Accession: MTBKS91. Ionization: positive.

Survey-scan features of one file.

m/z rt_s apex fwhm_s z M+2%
231.123 412 3.0e4 22 - -
182.985 412 2.9e4 50 - -
420.223 414 4.7e5 11 1 -
461.754 414 2.5e5 8 2 -
611.161 414 2.4e5 6 - -
378.212 414 2.1e5 6 - -
395.733 414 2.1e5 11 - -
634.798 414 1.9e5 8 2 -
476.759 414 1.3e5 8 - -
557.786 414 1.2e5 8 - -
624.811 414 1.2e5 8 - -
171.138 414 1.1e5 8 - -
181.122 414 8.9e4 12 - -
645.792 414 3.9e4 9 - -
332.153 414 3.7e4 22 - -
579.119 414 3.2e4 11 - -
213.148 414 3.0e4 24 - -
550.213 416 2.4e5 8 - -
187.133 416 1.8e5 8 - -
366.212 416 1.6e5 8 - -
302.232 416 1.3e5 12 - -
191.183 416 1.3e5 15 - -
514.286 416 8.7e4 13 - -
199.133 416 8.1e4 12 - -
337.092 416 5.8e4 18 - -
349.186 416 5.0e4 13 - -
199.029 416 4.8e4 64 - -
406.243 416 4.5e4 22 - -
437.181 418 2.2e5 6 - -
369.118 418 2.1e5 6 1 -
495.184 418 1.7e5 8 - -
256.078 418 1.1e5 9 - -
543.165 418 8.8e4 8 - -
411.113 418 8.4e4 13 - -
396.223 418 6.6e4 12 - -
510.255 418 6.0e4 13 - -
381.035 418 5.4e4 67 - -
147.117 418 5.3e4 10 - -
211.096 418 3.7e4 17 - -
497.259 418 3.3e4 10 - -
579.040 418 3.2e4 20 - -
452.249 420 7.2e4 6 - -
231.159 420 6.1e4 8 - -
165.091 420 3.7e4 22 - -
540.947 420 3.6e4 52 - -
389.180 420 3.3e4 11 - -
446.196 420 3.1e4 8 - -
141.091 420 2.9e4 13 - -
282.097 422 1.6e5 7 - -
191.143 422 1.6e5 13 - -
316.121 422 1.1e5 11 - -
219.101 422 1.1e5 7 - -
549.171 422 1.0e5 9 - -
272.222 422 9.7e4 7 - -
756.453 422 9.2e4 7 - -
206.081 422 5.9e4 7 - -
133.101 422 3.9e4 24 - -
267.159 422 3.6e4 11 - -
382.029 422 3.6e4 131 - -
506.223 422 3.4e4 7 - -
111.020 422 3.1e4 10 - -
187.126 422 2.9e4 11 - -
252.086 423 4.6e5 7 - -
199.096 423 3.4e5 7 - -
424.218 423 3.0e5 7 - -
468.244 423 2.2e5 7 - -
509.176 423 2.1e5 7 - -
227.128 423 1.9e5 7 - -
245.138 423 1.8e5 7 - -
551.292 423 1.4e5 9 - -
265.164 423 1.2e5 7 - -
289.164 423 1.1e5 6 - -
181.086 423 9.5e4 7 - -
163.075 423 7.2e4 7 - -
128.070 423 7.0e4 73 - -
579.191 423 6.0e4 19 - -
343.138 423 5.9e4 9 - -
495.243 423 5.1e4 15 - -
207.159 423 4.6e4 63 - -
1119.727 423 4.2e4 11 - -
209.117 423 3.2e4 13 - -
167.107 425 4.3e5 9 - -
347.170 425 3.6e5 7 1 -
185.117 425 3.3e5 7 - -
329.159 425 2.5e5 7 1 -
249.060 425 2.3e5 18 - -
610.395 425 2.2e5 7 1 -
231.050 425 1.9e5 7 - -
542.288 425 1.7e5 9 - -
1066.544 425 1.6e5 7 1 -
706.362 425 1.5e5 7 - -
121.101 425 1.5e5 7 - -
394.207 425 1.3e5 7 - -
348.274 425 1.3e5 11 - -
880.418 425 9.9e4 15 - -
215.128 425 8.5e4 7 - -
311.149 425 6.2e4 5 - -
652.318 427 3.9e5 5 - -
1432.661 427 3.6e5 7 1 -
207.138 427 3.4e5 18 1 -
830.454 427 3.4e5 5 - -
716.833 427 1.6e5 16 2 -
129.127 427 1.5e5 7 - -
314.138 427 1.3e5 7 - -
668.400 427 1.2e5 13 - -
857.345 427 9.0e4 7 - -
149.096 427 5.5e4 13 - -
177.054 427 5.3e4 7 - -
197.117 427 3.8e4 11 - -
634.799 429 4.6e5 7 - -
550.286 429 4.2e5 7 - -
553.772 429 4.0e5 7 2 -
535.275 429 3.9e5 11 - -
645.791 429 2.6e5 7 2 -
974.496 429 1.3e5 5 - -
187.133 429 8.3e4 5 - -
475.217 429 7.7e4 11 - -
500.315 431 4.1e5 7 - -
416.738 431 3.0e5 5 - -
497.764 431 1.9e5 7 - -
578.791 431 1.8e5 5 2 -
650.812 431 1.7e5 5 - -
846.734 431 1.6e5 8 - -
859.086 432 3.4e5 6 - -
940.884 432 3.0e5 4 2 -
857.410 432 1.7e5 6 3 -
1287.618 432 1.2e5 5 - -
579.211 432 1.2e5 9 - -
380.191 432 1.1e5 16 - -
363.165 432 1.0e5 15 - -
398.202 432 6.5e4 23 - -
271.081 432 5.8e4 9 - -
1138.565 434 3.3e5 7 1 -
317.652 434 2.7e5 6 - -
317.903 434 2.0e5 6 - -
203.615 434 1.7e5 7 - -
188.864 434 1.4e5 7 - -
188.860 434 1.3e5 9 - -
863.881 434 1.3e5 7 2 -
355.160 434 1.1e5 10 - -
579.256 434 1.1e5 9 - -
665.326 434 1.0e5 12 - -
197.861 434 9.2e4 19 - -
326.633 434 9.2e4 15 - -
421.134 434 9.2e4 12 - -
188.852 434 9.1e4 14 - -
579.143 434 8.1e4 10 - -
579.083 434 7.8e4 9 - -
188.873 434 7.0e4 16 - -
277.092 434 6.9e4 12 - -
203.866 434 6.8e4 6 - -
188.870 434 6.7e4 17 - -
579.113 434 6.6e4 10 - -
188.884 434 6.5e4 18 - -
188.854 434 6.5e4 19 - -
188.844 434 6.4e4 16 - -
188.897 434 6.4e4 7 - -
188.827 434 6.4e4 14 - -
188.892 434 6.3e4 12 - -
188.833 434 6.1e4 9 - -
188.878 434 6.1e4 9 - -
188.880 434 6.0e4 16 - -
188.850 434 6.0e4 16 - -
188.838 434 5.6e4 14 - -
197.857 434 5.6e4 27 - -
188.841 434 5.2e4 25 - -
188.887 434 5.0e4 21 - -
579.363 434 4.8e4 27 - -
579.232 434 4.8e4 21 - -
188.824 434 4.3e4 11 - -
114.289 434 4.3e4 6 - -
188.895 434 4.0e4 13 - -
149.646 435 3.2e5 6 - -
946.501 435 1.5e5 10 1 -
701.828 435 1.4e5 6 2 -
641.550 435 1.3e5 7 - -
289.092 435 1.1e5 12 - -
959.449 435 9.4e4 6 - -
754.424 435 9.4e4 12 - -
677.783 435 9.3e4 9 2 -
641.801 435 9.3e4 7 - -
865.044 435 8.7e4 6 3 -
188.867 435 6.7e4 16 - -
188.857 435 5.5e4 24 - -
188.875 435 5.4e4 18 - -
472.245 435 5.1e4 16 - -
188.847 435 4.6e4 30 - -
737.356 436 4.0e5 6 2 -
241.070 436 4.0e5 10 - -
115.039 436 3.7e5 10 - -
1003.404 436 3.3e5 9 1 -
808.340 436 2.6e5 6 - -
657.789 436 2.2e5 9 2 -
855.392 436 2.2e5 7 3 -
442.180 436 1.7e5 9 3 -
645.544 436 1.6e5 9 - -
1137.006 436 1.4e5 7 2 -
869.065 436 1.2e5 6 3 -
654.785 436 1.2e5 14 - -
793.724 436 9.7e4 6 - -
